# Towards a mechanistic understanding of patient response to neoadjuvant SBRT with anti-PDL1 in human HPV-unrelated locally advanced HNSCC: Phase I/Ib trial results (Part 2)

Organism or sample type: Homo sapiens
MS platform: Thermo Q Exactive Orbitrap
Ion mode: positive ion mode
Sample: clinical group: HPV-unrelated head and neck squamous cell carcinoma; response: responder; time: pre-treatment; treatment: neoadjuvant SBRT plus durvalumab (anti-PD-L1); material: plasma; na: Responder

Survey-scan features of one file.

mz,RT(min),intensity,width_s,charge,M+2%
190.979,0.56,1.8e6,2,1,52
149.953,0.56,1.0e6,2,-,-
194.975,0.56,6.9e5,2,-,-
124.040,0.56,5.1e5,1,-,-
151.950,0.56,4.8e5,2,-,-
73.532,0.58,9.9e6,1,-,-
141.051,0.58,3.1e6,3,1,15
83.039,0.58,2.5e6,3,-,-
192.062,0.58,2.1e6,3,1,13
169.046,0.58,1.3e6,3,1,17
141.006,0.58,1.1e6,3,1,41
118.035,0.58,8.8e5,3,1,-
91.542,0.58,8.7e5,3,-,-
146.030,0.58,8.1e5,3,1,17
101.025,0.58,7.2e5,3,-,-
94.045,0.59,5.5e7,3,1,-
151.035,0.59,5.2e7,3,1,14
82.537,0.59,4.1e7,3,1,-
123.040,0.59,3.4e7,3,1,13
128.019,0.59,1.3e7,3,1,14
239.966,0.59,8.7e6,3,1,14
95.044,0.59,8.3e6,3,-,-
110.009,0.59,7.9e6,3,1,13
280.993,0.59,6.0e6,3,1,14
152.036,0.59,6.0e6,3,1,7
83.536,0.59,6.0e6,3,-,-
100.024,0.59,5.8e6,3,1,13
94.545,0.59,5.5e6,3,-,-
83.037,0.59,4.8e6,3,-,-
124.041,0.59,4.0e6,3,1,5
164.067,0.59,3.9e6,3,1,18
265.015,0.59,3.6e6,2,1,26
257.977,0.59,3.5e6,3,1,17
82.014,0.59,3.3e6,3,-,-
241.999,0.59,2.0e6,2,1,29
369.924,0.59,1.9e6,3,1,16
216.950,0.59,1.5e6,3,1,16
129.020,0.59,1.5e6,3,1,-
223.989,0.59,1.1e6,2,1,32
114.558,0.59,8.0e5,4,-,-
353.946,0.59,7.9e5,2,1,27
95.545,0.59,7.7e5,2,-,-
71.029,0.59,7.5e5,3,-,-
270.964,0.59,6.5e5,3,-,-
234.961,0.59,6.1e5,3,-,-
147.516,0.59,5.6e5,2,-,-
182.033,0.59,5.0e5,3,-,-
74.033,0.59,4.6e5,2,-,-
102.034,0.59,1.1e8,3,1,2
167.013,0.59,7.2e7,3,1,1
122.547,0.59,9.0e6,2,-,-
208.039,0.59,3.5e6,3,1,-
120.981,0.59,1.7e6,3,-,-
74.531,0.59,1.2e6,3,-,-
74.032,0.59,1.0e6,3,-,-
198.939,0.59,6.9e5,3,-,-
103.032,0.59,6.9e5,3,-,-
286.941,0.59,5.6e5,3,-,-
458.855,0.59,5.6e5,3,1,-
245.915,0.59,5.5e5,3,-,-
344.875,0.59,5.3e5,3,-,-
156.984,0.59,5.0e5,3,-,-
90.526,0.60,9.4e7,3,1,2
125.986,0.60,7.0e7,3,1,1
81.520,0.60,5.1e7,3,-,-
143.997,0.60,2.3e7,3,1,1
70.013,0.60,1.6e7,3,-,-
97.991,0.60,1.5e7,3,1,-
79.018,0.60,1.4e7,3,-,-
139.018,0.60,1.3e7,3,1,-
255.944,0.60,1.2e7,3,1,2
111.039,0.60,1.1e7,4,-,-
102.535,0.60,9.2e6,3,-,-
84.960,0.60,6.6e6,3,-,-
91.027,0.60,5.7e6,3,-,-
296.970,0.60,3.8e6,3,1,4
102.970,0.60,3.5e6,3,-,-
232.928,0.60,3.1e6,3,1,-
94.547,0.60,2.9e6,3,-,-
214.917,0.60,2.8e6,3,-,-
116.002,0.60,2.7e6,3,-,-
82.022,0.60,2.7e6,3,-,-
273.954,0.60,1.8e6,3,1,-
385.901,0.60,1.4e6,2,-,-
171.006,0.60,1.4e6,3,-,-
185.023,0.60,1.4e6,3,-,-
102.533,0.60,1.3e6,3,-,-
129.979,0.60,1.2e6,3,-,-
83.517,0.60,1.1e6,3,-,-
91.024,0.60,7.7e5,3,-,-
162.007,0.60,6.8e5,3,-,-
250.938,0.60,6.5e5,3,-,-
91.524,0.60,6.1e5,3,-,-
99.531,0.60,1.1e7,4,-,-
88.023,0.60,2.1e6,3,-,-
116.070,0.60,8.8e5,4,-,-
111.541,0.60,7.9e5,4,-,-
70.514,0.60,5.1e5,3,-,-
79.519,0.60,5.0e5,3,-,-
147.113,0.61,3.8e6,3,1,-
282.904,0.61,2.2e6,2,-,-
130.086,0.61,1.5e6,3,-,-
334.914,0.61,1.2e6,2,1,-
323.931,0.61,9.8e5,2,-,-
307.953,0.61,7.5e5,2,-,-
266.927,0.61,7.1e5,2,-,-
412.862,0.61,5.7e5,1,-,-
548.837,0.61,5.4e5,1,-,-
532.860,0.61,5.1e5,1,-,-
480.849,0.61,4.9e5,1,-,-
464.872,0.61,4.7e5,1,-,-
152.947,0.61,2.9e6,2,-,-
350.892,0.61,2.3e6,2,-,-
418.879,0.61,1.7e6,1,-,-
204.957,0.61,1.7e6,2,1,13
486.866,0.61,1.3e6,2,-,-
554.854,0.61,1.1e6,2,-,-
622.841,0.61,1.0e6,1,-,-
402.902,0.61,9.8e5,1,-,-
140.068,0.61,8.0e5,3,-,-
470.889,0.61,7.6e5,1,-,-
690.829,0.61,7.5e5,1,-,-
758.816,0.61,5.8e5,1,-,-
538.876,0.61,5.8e5,2,-,-
288.921,0.62,1.3e7,2,1,2
220.934,0.62,1.1e7,2,1,1
356.909,0.62,4.6e6,2,1,-
424.896,0.62,4.6e6,2,1,-
272.944,0.62,2.8e6,2,1,15
193.974,0.62,2.8e6,2,-,-
340.932,0.62,1.4e6,2,1,-
408.919,0.62,1.3e6,2,1,11
476.906,0.62,7.6e5,2,1,-
170.958,0.62,6.5e5,2,-,-
612.881,0.62,4.9e5,2,-,-
492.883,0.62,3.2e6,2,1,-
560.871,0.62,2.5e6,2,1,-
628.858,0.62,2.1e6,2,-,-
696.846,0.62,1.6e6,2,-,-
764.833,0.62,1.4e6,2,-,-
832.821,0.62,9.5e5,2,-,-
544.893,0.62,5.8e5,2,1,-
680.868,0.62,5.0e5,1,-,-
151.005,0.62,4.9e5,1,-,-
304.895,0.62,4.8e5,2,-,-
185.115,0.63,2.3e6,3,1,-
156.077,0.63,2.2e6,3,-,-
191.076,0.63,1.9e6,2,-,-
133.097,0.63,1.8e6,4,-,-
132.003,0.63,1.0e6,2,-,-
169.095,0.63,9.6e5,2,-,-
135.003,0.63,8.8e5,3,-,-
327.051,0.63,8.7e5,2,-,-
665.861,0.63,7.0e5,2,-,-
900.808,0.63,6.8e5,2,-,-
733.848,0.63,6.5e5,2,-,-
631.867,0.63,6.2e5,1,-,-
313.035,0.63,5.9e5,2,-,-
270.977,0.63,5.7e5,3,-,-
767.841,0.63,5.4e5,1,-,-
597.873,0.63,5.2e5,2,-,-
801.835,0.63,5.0e5,1,-,-
226.951,0.63,1.3e8,2,1,1
90.977,0.63,6.8e7,3,1,-
158.964,0.63,3.3e7,2,1,1
362.926,0.63,2.7e7,2,1,2
430.913,0.63,2.5e7,2,1,2
498.900,0.63,1.6e7,2,1,3
566.888,0.63,1.2e7,2,1,3
294.939,0.63,1.2e7,2,1,1
634.875,0.63,1.1e7,2,1,4
702.863,0.63,9.7e6,2,1,3
770.850,0.63,7.4e6,2,1,-
838.837,0.63,5.1e6,2,1,-
906.825,0.63,2.9e6,2,-,-
378.900,0.63,2.8e6,2,1,6
446.887,0.63,2.6e6,2,1,7
668.869,0.63,2.1e6,1,-,-
736.856,0.63,1.7e6,1,-,-
177.061,0.63,1.5e6,2,-,-
514.874,0.63,1.5e6,2,-,-
804.844,0.63,1.4e6,1,-,-
582.862,0.63,1.4e6,1,-,-
600.881,0.63,1.3e6,2,-,-
175.119,0.63,1.2e6,2,-,-
974.812,0.63,1.2e6,2,-,-
650.849,0.63,1.1e6,1,-,-
718.836,0.63,9.1e5,1,-,-
786.824,0.63,8.0e5,1,-,-
200.040,0.63,7.9e5,3,-,-
155.079,0.63,7.7e5,2,-,-
301.141,0.63,7.1e5,3,-,-
710.849,0.63,6.8e5,1,-,-
189.160,0.63,6.4e5,2,-,-
178.059,0.63,6.3e5,2,-,-
854.811,0.63,6.3e5,1,-,-
703.365,0.63,5.8e5,1,-,-
676.856,0.63,5.7e5,1,-,-
744.843,0.63,4.9e5,1,-,-
778.837,0.63,4.8e5,1,-,-
242.925,0.64,9.7e6,2,1,8
310.912,0.64,1.4e6,2,-,-
106.950,0.64,1.4e6,2,-,-
174.938,0.64,1.2e6,2,-,-
697.848,0.64,6.5e5,2,1,96
663.855,0.64,5.5e5,1,-,-
629.861,0.64,5.5e5,2,-,-
799.829,0.64,5.0e5,1,-,-
216.923,0.64,3.5e7,1,-,-
218.920,0.64,1.1e7,1,-,-
352.897,0.64,1.0e7,1,-,-
420.884,0.64,8.9e6,1,-,-
488.871,0.64,5.9e6,1,-,-
232.896,0.64,4.5e6,1,-,-
556.859,0.64,4.4e6,1,-,-
624.846,0.64,3.5e6,1,-,-
284.910,0.64,3.2e6,1,-,-
354.894,0.64,3.0e6,1,-,-
692.834,0.64,2.4e6,1,-,-
490.868,0.64,2.1e6,1,-,-
760.821,0.64,1.7e6,1,-,-
255.978,0.64,1.1e6,1,-,-
694.831,0.64,7.6e5,1,-,-
280.092,0.64,6.6e5,1,-,-
762.819,0.64,5.9e5,1,-,-
206.894,0.65,6.0e6,1,-,-
208.891,0.65,4.1e6,1,-,-
148.935,0.65,2.8e6,1,-,-
150.014,0.65,1.3e6,2,-,-
134.019,0.65,1.2e6,2,-,-
120.003,0.65,1.1e6,2,-,-
222.868,0.65,8.3e5,1,-,-
150.932,0.65,8.0e5,1,-,-
210.888,0.65,6.6e5,1,-,-
224.865,0.65,5.8e5,1,-,-
316.986,0.65,4.7e5,1,-,-
80.948,0.66,2.6e7,2,-,-
104.107,0.66,2.6e7,1,1,-
90.055,0.66,1.0e7,2,1,-
82.945,0.66,9.1e6,2,-,-
191.040,0.66,7.9e6,2,1,-
96.922,0.66,2.6e6,2,-,-
266.849,0.66,1.8e6,1,-,-
264.852,0.66,1.8e6,1,-,-
98.919,0.66,7.0e5,2,-,-
177.025,0.66,4.8e5,2,-,-
162.112,0.66,1.1e8,1,1,-
114.066,0.66,1.6e7,2,1,-
147.076,0.66,1.2e7,3,1,-
256.820,0.66,7.1e6,1,-,-
148.060,0.66,5.7e6,3,1,-
254.823,0.66,5.5e6,1,-,-
169.058,0.66,5.2e6,2,1,-
138.906,0.66,4.9e6,2,-,-
196.865,0.66,3.7e6,2,-,-
198.862,0.66,3.6e6,1,-,-
258.817,0.66,3.3e6,1,-,-
140.903,0.66,3.2e6,2,-,-
314.779,0.66,3.1e6,1,-,-
192.024,0.66,2.1e6,2,-,-
316.776,0.66,2.0e6,1,-,-
120.065,0.66,1.9e6,1,-,-
312.782,0.66,1.9e6,1,-,-
214.006,0.66,1.5e6,1,-,-
76.039,0.66,1.3e6,6,-,-
164.029,0.66,1.2e6,1,-,-
169.986,0.66,1.1e6,2,-,-
200.859,0.66,1.1e6,1,-,-
136.048,0.66,1.1e6,2,-,-
271.964,0.66,9.9e5,1,-,-
248.998,0.66,8.5e5,2,-,-
106.050,0.66,7.9e5,3,-,-
176.103,0.66,7.1e5,2,-,-
151.048,0.66,7.0e5,2,-,-
306.957,0.66,7.0e5,1,-,-
198.085,0.66,6.3e5,2,-,-
159.076,0.66,5.8e5,2,-,-
270.797,0.66,5.6e5,1,-,-
102.055,0.66,5.3e5,3,-,-
142.901,0.66,5.1e5,1,-,-
364.916,0.66,4.8e5,1,-,-
132.077,0.67,2.4e7,2,1,1
203.052,0.67,1.6e7,2,1,-
74.060,0.67,8.1e6,1,-,-
164.930,0.67,3.9e6,2,-,-
129.066,0.67,3.6e6,2,-,-
80.049,0.67,3.3e6,2,1,-
76.076,0.67,3.0e6,1,-,-
142.948,0.67,2.2e6,2,-,-
170.042,0.67,8.1e5,2,-,-
261.011,0.67,7.9e5,1,-,-
126.022,0.67,5.5e5,4,-,-
146.117,0.67,3.6e6,1,-,-
74.096,0.67,2.4e6,1,-,-
121.072,0.67,1.3e6,1,-,-
122.027,0.67,6.1e5,2,-,-
116.070,0.68,4.9e7,2,1,1
70.065,0.68,2.6e6,1,-,-
102.066,0.68,8.5e5,2,-,-
204.123,0.68,6.2e7,2,1,-
236.998,0.68,5.3e7,2,-,-
407.042,0.68,3.6e7,1,1,4
130.050,0.68,1.2e7,3,1,-
129.018,0.68,1.1e7,1,1,-
230.990,0.68,9.6e6,1,1,7
160.133,0.68,4.7e6,1,-,-
229.154,0.68,3.3e6,1,1,-
310.112,0.68,2.3e6,1,-,-
157.013,0.68,2.2e6,1,-,-
324.128,0.68,1.8e6,1,-,-
621.052,0.68,1.6e6,2,1,-
405.026,0.68,1.5e6,1,1,-
111.008,0.68,1.4e6,1,-,-
102.128,0.68,1.4e6,2,-,-
84.044,0.68,1.1e6,3,-,-
229.118,0.68,1.1e6,1,-,-
218.139,0.68,8.0e5,1,-,-
186.113,0.68,7.6e5,1,-,-
136.043,0.68,6.9e5,1,-,-
248.149,0.68,5.7e5,1,-,-
179.048,0.68,5.1e5,2,-,-
144.102,0.68,4.9e5,2,-,-
132.987,0.68,4.8e5,4,-,-
215.016,0.69,6.2e8,2,1,1
86.096,0.69,1.7e8,2,1,-
118.086,0.69,7.4e7,2,1,14
132.102,0.69,6.9e7,1,1,-
210.061,0.69,5.3e7,1,1,1
182.081,0.69,2.0e7,1,1,-
72.081,0.69,1.9e7,1,1,-
166.086,0.69,1.9e7,1,1,-
156.077,0.69,1.4e7,1,1,-
193.034,0.69,1.2e7,1,1,2
130.086,0.69,9.5e6,2,1,-
147.029,0.69,8.2e6,1,1,-
175.024,0.69,8.0e6,1,1,-
169.035,0.69,7.0e6,1,1,-
139.003,0.69,5.5e6,1,1,-
136.076,0.69,5.3e6,1,1,-
165.055,0.69,4.4e6,1,1,-
144.982,0.69,4.3e6,1,1,44
256.042,0.69,3.3e6,2,1,-
98.984,0.69,2.8e6,3,-,-
150.058,0.69,2.7e6,1,-,-
119.016,0.69,1.9e6,1,-,-
137.046,0.69,1.5e6,1,-,-
123.044,0.69,1.3e6,1,-,-
147.044,0.69,1.0e6,1,-,-
133.032,0.69,8.2e5,1,-,-
229.031,0.69,8.1e5,2,-,-
402.087,0.69,7.1e5,1,-,-
212.007,0.69,6.9e5,2,-,-
293.098,0.69,6.7e5,2,-,-
163.053,0.69,6.4e5,1,-,-
615.034,0.69,6.0e5,2,-,-
209.092,0.69,5.9e5,1,-,-
308.021,0.69,5.7e5,2,-,-
262.110,0.69,5.2e5,1,-,-
119.049,0.69,5.2e5,1,-,-
87.093,0.69,5.1e5,1,-,-
699.865,0.69,1.9e7,2,1,3
731.855,0.69,5.0e6,2,1,-
745.871,0.69,3.9e6,1,1,-
729.839,0.69,3.4e6,2,1,-
188.070,0.69,3.2e6,2,1,-
205.097,0.69,2.9e6,2,1,-
441.978,0.69,1.7e6,2,-,-
440.980,0.69,1.3e6,2,-,-
743.855,0.69,1.1e6,1,-,-
437.972,0.69,1.0e6,2,-,-
795.850,0.69,9.8e5,1,-,-
409.019,0.69,7.9e5,2,-,-
769.846,0.69,7.1e5,1,-,-
241.031,0.69,5.8e5,4,-,-
438.979,0.69,5.7e5,2,-,-
442.976,0.69,5.1e5,2,-,-
828.785,0.70,8.7e6,2,1,3
760.845,0.70,1.7e6,2,-,-
290.978,0.70,1.1e6,2,-,-
170.096,0.70,9.2e5,73,1,-
779.855,0.70,8.5e5,2,-,-
289.980,0.70,6.4e5,2,-,-
727.835,0.70,6.1e5,2,-,-
703.824,0.70,5.9e5,2,-,-
761.826,0.70,5.1e5,2,-,-
745.845,0.70,5.0e5,2,-,-
850.767,0.70,2.2e6,4,1,-
652.732,0.70,1.5e6,5,1,9
212.143,0.70,5.7e5,71,1,-
185.115,0.70,4.9e5,3,-,-
90.526,0.71,5.3e5,8,-,-
135.003,0.71,4.6e5,2,-,-
636.758,0.71,2.7e7,5,1,-
658.740,0.71,2.6e6,2,1,-
258.980,0.71,2.1e6,2,1,-
102.034,0.71,7.3e5,7,-,-
203.052,0.71,5.2e5,2,-,-
872.749,0.71,4.7e5,2,-,-
84.081,0.72,1.7e7,11,1,-
80.948,0.72,2.2e6,2,-,-
